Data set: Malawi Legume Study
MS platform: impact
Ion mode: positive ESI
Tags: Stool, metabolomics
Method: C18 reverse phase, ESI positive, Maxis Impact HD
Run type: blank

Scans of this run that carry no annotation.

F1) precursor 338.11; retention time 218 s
# LARGE [> 25 %]
338.11
# SMALL [≤ 25 %]
308.94 292.96 220.03 227.60 315.00 209.08 332.22 297.71 167.01 251.95 257.90 289.02 312.91 315.95 336.28 216.96 322.98

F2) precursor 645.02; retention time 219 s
# LARGE [> 25 %]
645.02 526.80 558.62 139.05 586.37 235.02 482.99 600.93 622.02 178.10 233.38 513.37 524.92 585.94 643.30 181.07 445.51 497.88

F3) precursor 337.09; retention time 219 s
# LARGE [> 25 %]
337.11
# SMALL [≤ 25 %]
337.07 331.21 285.13 247.93 295.09 241.01 337.21 292.46 192.92 248.04 330.92 191.48 252.88 208.94 276.90 332.22 335.21

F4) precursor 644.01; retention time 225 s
# LARGE [> 25 %]
644.02
# SMALL [≤ 25 %]
622.02 174.95 584.18 413.83 115.04 300.91 480.23 553.39 527.26 581.77 551.48 558.55 585.14 640.99 253.13 473.79 480.83

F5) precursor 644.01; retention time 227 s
# LARGE [> 25 %]
644.01
# SMALL [≤ 25 %]
641.54 308.07 453.29 517.81 638.61 257.00 589.15 641.01 239.49 496.23 641.11 136.01 198.94 450.96 518.92 599.98 488.78

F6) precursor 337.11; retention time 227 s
# LARGE [> 25 %]
337.11
# SMALL [≤ 25 %]
303.87 335.23 105.22 312.91 310.93 335.19 84.97 159.96 171.15 163.12 313.11 335.46 225.97 254.10 272.89 159.03 240.91

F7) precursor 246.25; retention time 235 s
# LARGE [> 25 %]
246.25
# SMALL [≤ 25 %]
106.10 234.19 206.56 181.01 212.01 246.20 158.55 223.61 159.96 196.45 83.09 171.04 233.52 204.95 234.55 194.99 124.09

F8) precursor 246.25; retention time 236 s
# LARGE [> 25 %]
246.25
# SMALL [≤ 25 %]
228.24 208.01 145.00 217.96 102.10 237.04 219.91 85.87 106.09 222.03 191.03 192.95 181.12 174.13 201.79 241.90 234.93

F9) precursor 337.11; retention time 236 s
# LARGE [> 25 %]
337.11
# SMALL [≤ 25 %]
313.22 182.58 337.16 199.90 269.23 214.92 321.21 186.93 296.90 115.97 242.94 335.18 222.95 335.22 336.91 287.98 294.09

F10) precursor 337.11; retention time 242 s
# LARGE [> 25 %]
337.11
# SMALL [≤ 25 %]
331.22 315.99 161.98 238.02 284.49 335.22 278.41 239.87 215.10 265.00 183.07 313.06 332.22 234.87 330.91 337.21 337.05

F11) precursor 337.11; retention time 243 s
# LARGE [> 25 %]
337.11
# SMALL [≤ 25 %]
331.22 313.21 251.64 337.07 277.13 302.89 82.30 172.04 277.16 300.56 290.08 306.43 309.96 284.46 315.05 152.96 232.85

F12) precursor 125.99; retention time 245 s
# LARGE [> 25 %]
84.97
# SMALL [≤ 25 %]
120.99 102.97 102.96 126.06 99.02 112.50 125.99 84.87

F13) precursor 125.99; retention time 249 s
# LARGE [> 25 %]
84.97
# SMALL [≤ 25 %]
126.08 108.05 102.98 126.06 84.05 85.04 120.99 124.09

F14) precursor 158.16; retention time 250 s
# LARGE [> 25 %]
158.16
# SMALL [≤ 25 %]
125.01 102.10 116.99 153.02 133.99 135.00 137.06 128.99

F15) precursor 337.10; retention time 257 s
# LARGE [> 25 %]
337.10
# SMALL [≤ 25 %]
158.97 249.93 294.91 319.23 246.98 299.21 300.47 322.83 148.04 263.00 169.03 175.02 230.11 254.14 223.12 178.94 331.22

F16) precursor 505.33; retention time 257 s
# LARGE [> 25 %]
505.34
# SMALL [≤ 25 %]
220.94 468.99 503.30 249.00 361.00 192.89 457.04 326.97 461.80 269.05 81.02 329.93 264.89 359.35 429.28 505.29 316.64

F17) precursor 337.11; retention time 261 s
# LARGE [> 25 %]
337.10
# SMALL [≤ 25 %]
312.95 211.04 214.00 128.07 315.90 272.10 210.98 229.93 325.39 296.90 318.03 205.94 207.02 324.99 175.15 228.00 307.52

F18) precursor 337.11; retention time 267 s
# LARGE [> 25 %]
337.11
# SMALL [≤ 25 %]
321.04 192.91 198.06 249.07 325.04 76.57 313.19 125.99 244.83 295.61 312.92 160.98 222.95 246.11 266.09 331.22 251.95

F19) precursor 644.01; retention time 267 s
# LARGE [> 25 %]
644.01
# SMALL [≤ 25 %]
502.00 263.00 529.02 566.02 397.88 339.31 388.01 484.96 590.42 558.99 376.26 368.59 621.04 573.91 163.02 391.14 641.70

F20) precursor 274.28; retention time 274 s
# LARGE [> 25 %]
274.28
# SMALL [≤ 25 %]
274.24 256.27 230.00 235.20 111.98 165.85 250.02 253.04 85.11 185.05 257.27 211.99 262.07 230.93 177.10 233.97 159.00

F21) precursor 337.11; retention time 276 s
# LARGE [> 25 %]
337.11
# SMALL [≤ 25 %]
312.93 163.04 290.51 241.47 286.07 304.11 324.51 292.01 337.16 105.04 319.98 178.94 228.01 307.92 250.94 262.94 200.93

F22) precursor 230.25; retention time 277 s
# LARGE [> 25 %]
230.25
# SMALL [≤ 25 %]
184.94 89.06 193.16 98.98 167.15 85.11 119.05 218.04 186.03 188.50 144.00 230.13 171.00 188.03 209.25 102.98 216.99

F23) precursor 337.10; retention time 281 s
# LARGE [> 25 %]
337.10
# SMALL [≤ 25 %]
292.96 107.09 267.26 260.98 291.91 295.20 292.71 300.03 335.18 206.09 260.93 271.92 293.22 262.12 291.09 306.91 290.89

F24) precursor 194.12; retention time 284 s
# LARGE [> 25 %]
194.12
# SMALL [≤ 25 %]
176.49 135.05 170.99 141.00 194.09 177.01 107.06 109.96 136.93 172.97 95.10 113.95 132.89

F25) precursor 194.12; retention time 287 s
# LARGE [> 25 %]
194.12 135.05
# SMALL [≤ 25 %]
84.97 113.00 151.11 178.52 99.99 194.09 131.53 180.60 149.06 153.98 89.07 176.07

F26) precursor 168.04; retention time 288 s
# LARGE [> 25 %]
84.97
# SMALL [≤ 25 %]
125.99 136.20 156.52 162.01 168.12 120.98 144.99 102.98 123.12 125.09 127.00 85.20 158.03 86.97 144.00 158.98 146.00

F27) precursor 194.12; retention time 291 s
# LARGE [> 25 %]
194.12 135.05
# SMALL [≤ 25 %]
157.02 169.03 99.99 151.94 193.87 161.96 97.27 194.07

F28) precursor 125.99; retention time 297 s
# LARGE [> 25 %]
84.97
# SMALL [≤ 25 %]
120.99 126.09 126.07 126.05 102.97 85.97 116.97 114.97 125.99

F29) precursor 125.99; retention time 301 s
# LARGE [> 25 %]
84.97 102.98
# SMALL [≤ 25 %]
118.69 124.04 116.98 84.06 120.99

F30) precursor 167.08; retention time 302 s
# LARGE [> 25 %]
84.97 102.98 125.99 144.00
# SMALL [≤ 25 %]
122.56 153.00 139.00 152.01 162.01 135.00 137.99 166.98 167.08 161.50 149.03

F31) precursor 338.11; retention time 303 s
# LARGE [> 25 %]
338.11 338.13 194.88 279.12 296.54 283.07 324.03 197.13 180.11 183.06 322.09 259.91 98.98 289.00 287.06 84.09 226.96 316.53

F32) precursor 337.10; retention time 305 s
# LARGE [> 25 %]
337.11
# SMALL [≤ 25 %]
337.23 300.42 298.13 180.75 133.69 233.06 310.43 267.92 287.12 306.08 234.03 279.90 331.23 170.99 290.85 265.12 299.15

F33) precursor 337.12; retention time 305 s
# LARGE [> 25 %]
337.11
# SMALL [≤ 25 %]
337.07 265.07 305.57 302.52 331.22 335.22 267.10 216.99 331.19 157.00 174.91 234.16 282.58 283.58 337.24 159.03 317.10

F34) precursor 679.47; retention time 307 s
# LARGE [> 25 %]
679.46
# SMALL [≤ 25 %]
679.54 622.03 575.55 679.34 416.12 469.80 609.56 237.02 506.91 579.95 340.88 246.93 637.59 668.03 675.03 677.40 353.06

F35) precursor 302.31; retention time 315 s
# LARGE [> 25 %]
302.31
# SMALL [≤ 25 %]
300.22 286.98 302.27 224.98 300.14 212.93 217.16 183.47 278.60 282.21 140.01 256.95 88.08 242.04 270.96 205.02 298.09

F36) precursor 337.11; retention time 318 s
# LARGE [> 25 %]
337.10
# SMALL [≤ 25 %]
324.95 193.03 294.08 223.91 300.40 271.00 99.09 160.02 279.00 295.08 319.58 288.92 313.04 194.95 246.96 281.09 334.01

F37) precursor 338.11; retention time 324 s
# LARGE [> 25 %]
338.11 286.42 167.48 313.91 224.98 311.92 239.31 291.01 293.92 314.91 263.00 305.61
# SMALL [≤ 25 %]
201.10 313.22 310.92 100.00 225.12 313.46

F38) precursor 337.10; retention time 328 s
# LARGE [> 25 %]
337.11
# SMALL [≤ 25 %]
337.24 295.22 223.14 324.08 201.98 296.24 241.19 268.11 274.99 290.92 316.90 105.48 165.10 306.17 152.89 303.50 294.23

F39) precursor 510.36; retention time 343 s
# LARGE [> 25 %]
142.03 369.36
# SMALL [≤ 25 %]
181.06 81.08 158.65 344.82 370.36 174.06 330.42 430.07 454.67 309.84 167.06 467.18 341.35 477.12 95.10 247.29

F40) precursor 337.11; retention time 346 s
# LARGE [> 25 %]
337.10
# SMALL [≤ 25 %]
319.18 337.22 85.11 173.03 310.11 337.28 272.98 88.85 192.09 278.24 242.90 77.02 134.09 152.97 258.02 237.95 265.92

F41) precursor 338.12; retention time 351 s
# LARGE [> 25 %]
311.13 294.02 216.00 212.93 308.62 221.99 293.96 276.58 223.05 238.21 252.93 302.92 187.09 287.19 335.17 292.88 257.59 179.07

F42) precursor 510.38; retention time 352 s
# LARGE [> 25 %]
142.03 369.35
# SMALL [≤ 25 %]
370.36 147.12 476.04 455.01 510.38 272.97 457.50 96.10 369.16 449.59 151.16 434.98 428.25 136.94 471.73 189.01

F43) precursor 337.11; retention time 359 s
# LARGE [> 25 %]
337.11
# SMALL [≤ 25 %]
337.18 216.00 213.10 304.63 337.07 183.04 321.22 312.91 317.09 320.26 222.40 98.99 306.13 100.00 219.18 273.93 297.18

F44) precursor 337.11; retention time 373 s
# LARGE [> 25 %]
337.11
# SMALL [≤ 25 %]
337.04 128.05 337.32 255.93 216.00 300.96 335.23 337.06 216.96 298.10 125.03 161.97 187.04 335.18 299.94 313.20 299.22

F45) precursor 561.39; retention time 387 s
# LARGE [> 25 %]
561.40
# SMALL [≤ 25 %]
303.09 367.14 528.18 312.57 401.23 525.20 264.27 118.00 460.97 366.89 377.42 426.18 275.88 487.03 540.55 305.25 477.22

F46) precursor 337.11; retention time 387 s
# LARGE [> 25 %]
337.10
# SMALL [≤ 25 %]
337.17 256.97 179.98 314.23 275.93 109.04 178.93 230.89 248.89 319.17 253.95 312.08 334.77 295.19 332.21 268.96

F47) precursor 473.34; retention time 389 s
# LARGE [> 25 %]
473.34
# SMALL [≤ 25 %]
117.10 133.60 375.72 454.94 388.47 398.05 206.96 118.00 198.01 406.93 433.01 439.61 99.09 251.95 343.16 378.33 387.16

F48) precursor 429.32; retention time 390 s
# LARGE [> 25 %]
429.32
# SMALL [≤ 25 %]
388.68 401.25 368.91 337.97 359.10 305.68 324.06 132.97 260.88 401.20 228.85 345.93 389.22 393.08 332.17 403.80 259.12

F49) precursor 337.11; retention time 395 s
# LARGE [> 25 %]
337.11
# SMALL [≤ 25 %]
337.06 255.17 215.98 219.15 335.22 208.91 308.15 235.98 318.21 337.16 152.97 223.21 232.92 288.15

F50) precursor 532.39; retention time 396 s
# LARGE [> 25 %]
532.39 164.01 120.97 469.01 530.16
# SMALL [≤ 25 %]
441.72 529.26 124.00 471.16 179.09 313.23 475.35 505.73 530.26 404.54 532.12 111.13 198.98

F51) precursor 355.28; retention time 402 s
# LARGE [> 25 %]
355.28
# SMALL [≤ 25 %]
331.29 145.07 205.02 332.32 341.85 238.93 313.29 77.01 213.17 317.39 144.98 185.08 353.57 349.33 117.07 220.94 351.01

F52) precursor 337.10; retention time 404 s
# LARGE [> 25 %]
337.11
# SMALL [≤ 25 %]
331.23 149.54 305.43 289.19 216.00 239.24 320.30 291.01 289.01 287.20 319.26 248.95 199.05 273.96 215.08 311.16 335.15

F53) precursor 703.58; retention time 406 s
# LARGE [> 25 %]
184.08 703.57
# SMALL [≤ 25 %]
185.08 184.05 701.51 112.94 264.28 280.31 703.23 293.47 620.90 662.20 125.02 700.38 365.25 181.07 278.96 641.09

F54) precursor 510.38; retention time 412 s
# LARGE [> 25 %]
142.03 369.36
# SMALL [≤ 25 %]
370.36 151.15 161.14 195.01 159.13 173.02 339.29 510.37 111.12 257.23 342.32 104.12 147.12 142.00 233.19 347.64

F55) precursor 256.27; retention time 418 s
# LARGE [> 25 %]
256.27
# SMALL [≤ 25 %]
88.08 102.10 116.59 256.44 205.63 180.50 221.66 148.60 212.35 220.15 180.01 137.10 253.02 161.61 250.94 127.22 152.15

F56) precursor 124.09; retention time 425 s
# LARGE [> 25 %]
124.09
# SMALL [≤ 25 %]
123.10 124.05

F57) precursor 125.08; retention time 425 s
# LARGE [> 25 %]
125.09
# SMALL [≤ 25 %]
123.10 83.07 102.95 115.70 84.97

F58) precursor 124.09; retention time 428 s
# LARGE [> 25 %]
124.09
# SMALL [≤ 25 %]
115.97 92.95 123.97 101.94

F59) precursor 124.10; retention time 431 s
# LARGE [> 25 %]
124.09
# SMALL [≤ 25 %]
124.05 84.97 112.74 113.97

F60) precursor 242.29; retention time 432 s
# LARGE [> 25 %]
242.29
# SMALL [≤ 25 %]
175.97 226.18 198.95 96.09 228.61 179.03 199.07 238.89
